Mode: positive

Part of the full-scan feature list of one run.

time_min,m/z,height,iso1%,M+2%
7.21,341.177,6.3e3,21,-
7.21,167.986,2.9e3,-,-
7.21,578.421,2.0e3,-,-
7.21,303.231,1.2e4,19,-
7.21,548.294,3.6e3,-,-
7.21,527.318,3.4e3,-,-
7.21,124.962,2.4e3,-,-
7.21,727.562,2.1e3,-,-
7.21,707.512,1.9e3,-,-
7.22,282.635,2.0e3,-,-
7.22,625.517,2.0e3,-,-
7.22,735.417,3.3e3,48,-
7.23,526.314,1.3e4,-,-
7.23,466.549,1.3e4,-,-
7.23,252.643,1.1e4,26,-
7.23,504.277,9.2e3,25,-
7.23,490.323,5.1e3,24,-
7.23,294.315,5.0e3,23,-
7.23,461.232,4.4e3,-,-
7.23,300.288,3.2e3,-,-
7.23,534.301,2.0e3,-,-
7.23,564.262,2.0e3,-,-
7.23,392.289,1.9e3,-,-
7.24,522.248,4.2e3,29,53
7.24,805.547,3.2e3,-,-
7.24,258.130,2.8e3,-,-
7.24,253.652,2.3e3,-,-
7.24,392.284,1.9e3,-,-
7.25,388.392,5.8e3,23,-
7.25,273.917,2.9e3,-,-
7.25,530.359,2.1e3,-,-
7.25,508.375,9.5e3,24,-
7.25,401.268,4.7e3,-,-
7.25,733.402,3.4e3,41,-
7.25,463.256,2.1e3,-,-
7.26,374.303,8.7e3,24,-
7.26,258.133,2.5e3,-,-
7.26,209.120,2.1e3,-,-
7.26,352.321,2.1e3,-,-
7.27,284.910,2.5e3,-,-
